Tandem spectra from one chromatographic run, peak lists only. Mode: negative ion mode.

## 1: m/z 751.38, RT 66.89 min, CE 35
strong (>30%): 375.21 397.16 398.32 441.20 501.40 510.62 674.56 679.81 715.26
medium (5-30%): 247.25 587.53 623.63 683.29 733.38

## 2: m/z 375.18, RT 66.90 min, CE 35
strong (>30%): 183.15 263.13 293.30 295.31 296.30 357.22
medium (5-30%): 184.24 191.14 245.17 247.16 264.22 277.24 294.31 358.25

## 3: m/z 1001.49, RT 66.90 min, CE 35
strong (>30%): 375.26 641.68 664.33 796.73 818.51 887.92 897.50 919.78
medium (5-30%): 481.25 804.64 895.81 971.60

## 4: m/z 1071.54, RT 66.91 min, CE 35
strong (>30%): 983.54
medium (5-30%): 652.51 727.31 913.60 940.32 941.44 957.78 967.66 991.54 1009.50 1031.49 1052.86
weak (<5%): 863.71 921.50

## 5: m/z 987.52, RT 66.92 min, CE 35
strong (>30%): 534.12 583.32 841.73 907.60 927.43 937.91 951.65
medium (5-30%): 359.42 585.51 808.99 827.52 875.58 881.59 944.34

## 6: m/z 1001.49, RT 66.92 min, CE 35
strong (>30%): 898.65 921.53 943.42 976.58
medium (5-30%): 375.50 906.22 920.63 922.70 939.66 942.67 958.90 965.93 966.58

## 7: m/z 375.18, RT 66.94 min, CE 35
strong (>30%): 183.09 263.12 293.30 294.29 295.30 296.31 357.25 358.33
medium (5-30%): 184.21 191.15 245.11 247.09 264.12 277.26

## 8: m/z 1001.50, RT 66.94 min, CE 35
strong (>30%): 737.06 903.54 941.44 959.23 983.48
medium (5-30%): 324.14 483.07 584.63 625.44 654.93 896.76 897.91 898.72 963.46

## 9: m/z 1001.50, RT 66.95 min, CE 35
strong (>30%): 897.40 898.28 943.40 963.21 984.39
medium (5-30%): 819.34 859.65 879.53

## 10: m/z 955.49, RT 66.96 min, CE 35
strong (>30%): 523.54 595.39 613.54 793.43 937.60
medium (5-30%): 435.36 455.35 631.51 731.46 775.51 893.59 936.90
weak (<5%): 569.31 749.47

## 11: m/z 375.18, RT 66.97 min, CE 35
strong (>30%): 183.10 263.09 293.30 294.27 295.27 296.36 357.25 358.21
medium (5-30%): 184.12 191.13 245.13 247.14 264.08 277.38

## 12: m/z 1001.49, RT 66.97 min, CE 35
strong (>30%): 851.79 943.65
medium (5-30%): 376.60 469.25 604.54 863.96 890.64 898.50 921.75 958.98 964.54 966.43 984.92
weak (<5%): 738.78

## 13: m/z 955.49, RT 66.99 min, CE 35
strong (>30%): 523.43 595.34 613.46 793.61 937.46
medium (5-30%): 407.45 435.37 455.34 731.37 749.43 775.45 893.43
weak (<5%): 481.17 713.30

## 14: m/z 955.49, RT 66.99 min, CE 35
strong (>30%): 455.47 523.44 524.51 595.32 613.45 793.47 893.52 937.49
medium (5-30%): 435.40 596.44 731.51 794.53 894.58 938.53

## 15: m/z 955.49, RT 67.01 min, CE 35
strong (>30%): 523.51 595.31 613.52 793.60 937.53
medium (5-30%): 435.53 455.52 524.52 596.41 731.54 794.66 893.47 894.62 938.60

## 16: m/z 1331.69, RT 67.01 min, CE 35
strong (>30%): 1289.90 1312.80
medium (5-30%): 632.83 955.47 956.57 1035.04 1232.22 1233.34 1246.65

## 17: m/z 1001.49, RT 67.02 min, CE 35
strong (>30%): 923.59 944.75
medium (5-30%): 525.32 549.65 704.62 727.58 797.79 806.38 817.64 849.42 939.78 943.42 955.62
weak (<5%): 723.32

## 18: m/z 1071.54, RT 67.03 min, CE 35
strong (>30%): 746.74 864.49 968.75 984.78 985.87 1013.83 1028.66 1053.67
medium (5-30%): 726.62 906.99 992.10 1010.52 1024.53 1038.89

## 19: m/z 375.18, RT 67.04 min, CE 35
strong (>30%): 183.14 263.15 293.36 295.28 357.23
medium (5-30%): 191.04 245.16 247.18
weak (<5%): 277.35

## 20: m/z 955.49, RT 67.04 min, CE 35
strong (>30%): 523.43 595.35 613.49 793.59 893.51 937.48
medium (5-30%): 435.45 455.40 524.41 596.47 614.57 731.47 794.52 938.44

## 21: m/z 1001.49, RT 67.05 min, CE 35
strong (>30%): 487.31 595.26 740.45 824.53 841.51 842.48 923.42 943.82 944.52 955.76 958.85 959.51 969.82 985.67

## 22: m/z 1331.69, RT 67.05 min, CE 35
strong (>30%): 911.21 1215.47 1312.48
medium (5-30%): 397.47 437.18 1005.64 1043.17 1049.74 1270.28 1273.75

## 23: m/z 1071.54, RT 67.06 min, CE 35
strong (>30%): 587.59 965.93 968.66 975.24 984.19 984.90 1010.65 1014.19
medium (5-30%): 765.63 864.82 865.84 880.64 882.92 1054.58

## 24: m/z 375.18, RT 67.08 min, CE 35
strong (>30%): 183.10 263.17 293.36 295.25 357.25
medium (5-30%): 191.08 245.06 247.16
weak (<5%): 275.28 277.32 311.42

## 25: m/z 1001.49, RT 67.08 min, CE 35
strong (>30%): 375.50 651.61 905.44 923.57 944.72 953.90 968.43
medium (5-30%): 657.45 840.75 943.30

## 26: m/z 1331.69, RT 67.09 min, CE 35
strong (>30%): 483.96 979.67 1056.84 1182.39
medium (5-30%): 897.59 954.82 955.70 1139.21 1166.71 1313.83

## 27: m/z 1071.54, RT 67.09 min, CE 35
strong (>30%): 984.61
medium (5-30%): 589.16 830.46 928.44 1000.65 1010.46 1013.67 1034.40
weak (<5%): 677.40 863.47 1014.60 1036.48

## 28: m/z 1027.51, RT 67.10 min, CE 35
strong (>30%): 555.61 668.14 730.42 731.38 747.74 847.53 892.53 893.16 895.55 963.24 983.72 1008.47 1009.38
medium (5-30%): 554.63

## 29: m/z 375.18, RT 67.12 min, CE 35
strong (>30%): 183.11 263.10 293.28 295.28 357.26
medium (5-30%): 191.05 245.10 247.03
weak (<5%): 275.28 277.30 309.20 311.29 357.87

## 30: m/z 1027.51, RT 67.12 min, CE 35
strong (>30%): 572.53 730.61 880.42 892.40 894.78 983.67 1008.41 1009.48
medium (5-30%): 480.78 668.60 712.10 729.50 893.60 896.44

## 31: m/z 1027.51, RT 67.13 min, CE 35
strong (>30%): 984.50
medium (5-30%): 474.91 500.26 572.75 640.58 652.14 703.46 731.68 747.07 940.14 971.91 980.68 983.42 1010.46

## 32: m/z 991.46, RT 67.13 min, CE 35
strong (>30%): 931.25 955.49
medium (5-30%): 356.75 520.23 724.99 830.44 845.65 852.15 852.79 941.78 946.14 972.60 973.87
weak (<5%): 649.05

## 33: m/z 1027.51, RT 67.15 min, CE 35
strong (>30%): 983.73 1008.61
medium (5-30%): 438.51 499.36 527.25 730.27 730.98 731.59 746.45 868.50 894.73 895.74 1005.89 1009.71

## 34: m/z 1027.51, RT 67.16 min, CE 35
strong (>30%): 984.51
medium (5-30%): 643.43 702.79 731.80 881.33 1011.04
weak (<5%): 467.65 499.61 652.25 743.53 895.67 942.64 969.83 983.50

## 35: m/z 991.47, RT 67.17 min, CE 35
strong (>30%): 533.34 931.78 955.58
medium (5-30%): 515.22 660.34 779.43 878.65 915.72 932.69 945.34 946.94 969.08 973.38 977.57

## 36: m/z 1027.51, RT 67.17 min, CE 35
strong (>30%): 955.58 985.66
medium (5-30%): 549.49 765.83 930.61 949.20 984.50
weak (<5%): 573.71 670.06 733.49 769.29 882.19 967.69 993.23

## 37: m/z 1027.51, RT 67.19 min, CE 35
strong (>30%): 984.56
medium (5-30%): 529.81 637.99 704.41 730.53 731.25 982.44 983.66
weak (<5%): 555.50 574.83 705.51 747.97 802.58 866.63

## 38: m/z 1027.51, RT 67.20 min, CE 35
strong (>30%): 955.58 985.56
medium (5-30%): 467.03 653.46 750.36 803.70 929.66 937.84 984.77 993.54
weak (<5%): 481.27 733.03 935.64 1005.56

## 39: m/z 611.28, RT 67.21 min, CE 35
strong (>30%): 295.28 431.35
medium (5-30%): 241.08 277.28 315.22
weak (<5%): 195.23 333.05 449.29

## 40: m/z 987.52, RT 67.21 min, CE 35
strong (>30%): 814.17 837.58 889.91 907.48 928.58 968.59 971.73
medium (5-30%): 306.16 438.66 745.73 853.30 882.54 908.19 969.62

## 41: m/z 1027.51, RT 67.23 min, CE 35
strong (>30%): 955.57 985.55 993.49
medium (5-30%): 599.68 729.48 881.80 967.26 971.72
weak (<5%): 475.24 537.11 555.58 671.12 949.13 995.65

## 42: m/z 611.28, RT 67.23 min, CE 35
strong (>30%): 295.27 431.27
medium (5-30%): 241.11 277.30 315.08
weak (<5%): 195.06 223.17 333.15 449.32

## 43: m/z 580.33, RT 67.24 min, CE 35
strong (>30%): 520.35

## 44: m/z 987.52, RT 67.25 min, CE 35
strong (>30%): 856.49 881.39 883.51 909.32 942.50 953.86 968.55 969.42
medium (5-30%): 508.34 557.48 822.32 907.88 957.80 978.39

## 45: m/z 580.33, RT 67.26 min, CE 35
strong (>30%): 520.33

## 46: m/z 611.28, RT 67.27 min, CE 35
strong (>30%): 295.25 431.27
medium (5-30%): 241.04 277.25 315.05
weak (<5%): 195.11 223.05 316.07 449.20

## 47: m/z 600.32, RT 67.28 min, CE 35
strong (>30%): 240.99 283.29 315.06 419.30
medium (5-30%): 284.37 420.38
weak (<5%): 222.98 242.00 316.12 333.16 437.29

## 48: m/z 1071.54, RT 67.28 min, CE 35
strong (>30%): 939.46 983.53 1027.81 1053.59
medium (5-30%): 654.48 745.87 803.42 863.61 911.66 941.48 956.46 999.44 1009.60 1013.53

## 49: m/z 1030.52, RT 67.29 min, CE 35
strong (>30%): 790.80 956.17 956.84 986.37
medium (5-30%): 387.16 546.55 600.31 701.69 823.96 898.23 987.07 992.80 994.53 1012.80

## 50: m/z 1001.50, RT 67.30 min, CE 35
strong (>30%): 747.44 895.66 941.49 959.73 963.75 983.91
medium (5-30%): 526.64 616.60 735.50 739.69 817.60 896.69 921.68 957.61

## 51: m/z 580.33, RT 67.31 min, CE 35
strong (>30%): 520.33

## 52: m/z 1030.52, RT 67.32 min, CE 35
strong (>30%): 691.77 956.70 971.69 977.01 986.54
medium (5-30%): 598.57 599.64 637.71 664.94 731.07 802.44 811.61 984.86 994.72

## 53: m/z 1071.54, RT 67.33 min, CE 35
strong (>30%): 388.39 875.74 879.62 918.73 941.32 985.53 991.64 1027.49 1053.38
medium (5-30%): 666.39 717.28 967.11 980.58 999.47

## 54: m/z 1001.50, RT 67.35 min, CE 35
strong (>30%): 526.72 897.66 941.73 943.51 959.71 965.47
medium (5-30%): 304.68 382.84 602.58 617.36 621.30 919.48 963.49 983.71

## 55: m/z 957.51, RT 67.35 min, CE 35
strong (>30%): 465.04 524.49 525.59 597.51 614.61 777.49 794.32 795.50 890.99 895.76 897.47 938.49 939.63
medium (5-30%): 408.40

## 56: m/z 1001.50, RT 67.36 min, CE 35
strong (>30%): 618.86 912.27 924.50 942.39 943.43 964.36 966.66 983.33
medium (5-30%): 672.39 863.47 881.25 898.68 939.93 984.67

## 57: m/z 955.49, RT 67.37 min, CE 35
strong (>30%): 523.49 595.49 731.57 793.61 893.54 937.36
medium (5-30%): 391.34 407.45 437.49 455.43 613.53 749.56 775.83 897.57

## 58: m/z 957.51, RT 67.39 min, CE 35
strong (>30%): 465.43 523.50 524.56 554.62 597.04 627.16 733.38 775.86 795.53 894.80 939.50
medium (5-30%): 615.43 777.42 794.65

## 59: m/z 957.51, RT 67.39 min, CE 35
strong (>30%): 899.31
medium (5-30%): 465.35 482.72 501.33 524.67 593.32 627.30 662.88 777.57 778.41 812.63 857.21 917.17 940.54

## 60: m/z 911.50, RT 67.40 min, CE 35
strong (>30%): 457.52 615.48 849.58 893.59
medium (5-30%): 375.15 409.56 437.49 525.53 571.54 597.34 703.54 721.57 765.61
weak (<5%): 553.36

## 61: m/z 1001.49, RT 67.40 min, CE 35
strong (>30%): 965.60
medium (5-30%): 598.27 641.20 765.73 863.56 897.23 941.77 943.55 971.73
weak (<5%): 839.56 911.44 921.40 958.52 983.66

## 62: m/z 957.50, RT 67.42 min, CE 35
strong (>30%): 409.64 465.45 525.47 597.50 613.66 614.57 615.69 732.50 777.51 787.93 795.60 895.64 897.56 899.49

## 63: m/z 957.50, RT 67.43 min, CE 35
strong (>30%): 329.38 525.46 878.84 899.57 939.49
medium (5-30%): 330.29 614.81 646.07 683.95 819.89 886.69 905.40 914.80 927.66

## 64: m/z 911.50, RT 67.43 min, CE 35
strong (>30%): 457.38 525.46 615.52 893.52
medium (5-30%): 409.25 437.53 553.37 597.68 703.45 765.62 849.54
weak (<5%): 375.30 425.31 851.05

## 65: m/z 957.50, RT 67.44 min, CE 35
strong (>30%): 899.39 900.56
medium (5-30%): 468.29 528.41 581.45 592.23 595.38 616.64 778.48 797.64 806.98 846.72 878.47 894.44

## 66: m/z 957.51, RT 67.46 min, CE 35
strong (>30%): 899.51
medium (5-30%): 329.99 465.30 526.57 616.58 630.57 775.93 788.65 795.33 796.57 882.99 910.53 938.32 940.49

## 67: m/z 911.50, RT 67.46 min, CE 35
strong (>30%): 615.55 893.49
medium (5-30%): 437.47 457.45 525.56 553.36 597.50 703.43 765.59 849.58
weak (<5%): 435.41 439.59 571.58 721.46

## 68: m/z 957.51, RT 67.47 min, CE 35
strong (>30%): 899.61 900.44
medium (5-30%): 465.46 535.58 617.54 641.56 796.76 808.74 858.57 886.73 897.66 898.62 913.02 921.71

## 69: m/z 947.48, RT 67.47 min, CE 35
strong (>30%): 911.51

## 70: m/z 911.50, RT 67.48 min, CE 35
strong (>30%): 437.46 457.50 458.43 615.38 616.49 703.46 849.52 850.53 893.47 894.47
medium (5-30%): 526.49 597.54 704.43 765.50

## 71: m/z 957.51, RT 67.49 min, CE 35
strong (>30%): 796.65 899.49
medium (5-30%): 329.53 330.13 599.43 628.61 697.43 778.64 797.62 848.66 877.84 879.75 900.59 914.71

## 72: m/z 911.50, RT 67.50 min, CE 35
strong (>30%): 457.47 615.42 616.55 703.44 849.60 850.52 893.46 894.55
medium (5-30%): 437.56 458.42 525.55 526.58 704.64 765.43

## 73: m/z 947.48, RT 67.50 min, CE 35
strong (>30%): 911.55
weak (<5%): 571.28 578.42 612.66 705.65 867.37 888.80 928.64 933.70

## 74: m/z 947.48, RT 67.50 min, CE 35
strong (>30%): 912.60
medium (5-30%): 911.62

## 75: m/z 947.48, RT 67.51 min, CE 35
strong (>30%): 653.39 886.42 890.95 911.64
medium (5-30%): 449.49 739.66 797.48 803.45 887.92 913.87

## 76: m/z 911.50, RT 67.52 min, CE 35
strong (>30%): 437.35 457.32 615.43 616.52 703.46 850.57 893.47 894.63
medium (5-30%): 458.38 525.51 526.40 704.52 766.67 849.66

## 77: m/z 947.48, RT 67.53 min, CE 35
strong (>30%): 911.50
weak (<5%): 801.67

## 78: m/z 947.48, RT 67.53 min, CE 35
strong (>30%): 905.46 911.28 911.94 912.57
medium (5-30%): 917.24

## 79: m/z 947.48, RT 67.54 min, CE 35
strong (>30%): 911.58 912.55 913.50
medium (5-30%): 653.41
weak (<5%): 460.41 803.33 891.31

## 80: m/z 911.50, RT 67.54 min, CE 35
strong (>30%): 616.45 850.44 894.51 895.60
medium (5-30%): 438.52 457.32 458.46 525.53 526.48 598.32 615.46 617.60 704.44 766.59

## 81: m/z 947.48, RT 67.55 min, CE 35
strong (>30%): 620.06 891.02 911.38 912.78

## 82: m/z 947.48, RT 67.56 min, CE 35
strong (>30%): 911.52 913.63
medium (5-30%): 653.37 912.58
weak (<5%): 706.81 803.20

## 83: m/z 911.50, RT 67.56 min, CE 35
strong (>30%): 616.46 850.51 894.52 895.58
medium (5-30%): 438.52 457.49 458.39 526.59 598.37 615.40 617.46 704.52 705.56 851.47

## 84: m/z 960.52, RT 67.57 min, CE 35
strong (>30%): 848.65
medium (5-30%): 566.45 598.99 621.58 724.58 742.44 916.12

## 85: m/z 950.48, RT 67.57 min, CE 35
strong (>30%): 653.38 654.42 798.36
medium (5-30%): 595.50 714.68 786.43 804.63 906.21

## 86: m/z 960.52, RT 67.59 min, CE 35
strong (>30%): 501.86 566.60 724.32 848.62 906.81
medium (5-30%): 311.34 382.34 386.28 594.69 682.38 861.90

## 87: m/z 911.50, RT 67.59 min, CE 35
strong (>30%): 616.42 850.59 894.48 895.60
medium (5-30%): 437.44 457.42 458.49 525.53 526.48 615.38 617.56 704.49 766.60 851.57

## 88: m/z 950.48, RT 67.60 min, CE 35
strong (>30%): 654.25 912.66
medium (5-30%): 450.26 740.61 804.48 911.99 932.53
weak (<5%): 432.43 555.57 803.49

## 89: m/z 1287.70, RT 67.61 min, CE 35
strong (>30%): 777.56 865.31
medium (5-30%): 1272.04

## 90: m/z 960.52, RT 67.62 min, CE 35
strong (>30%): 532.63 541.70 593.30 724.53 786.78 848.59 849.37 880.68
medium (5-30%): 522.46 540.39 592.43 647.56 841.44 859.80

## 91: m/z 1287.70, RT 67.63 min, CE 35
strong (>30%): 935.66

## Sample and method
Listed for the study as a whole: food metagenome, blank sample
Instrument: LTQ-FT (Thermo Fisher Scientific)
Sample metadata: food: Pork hum; organism: food metagenome
Study: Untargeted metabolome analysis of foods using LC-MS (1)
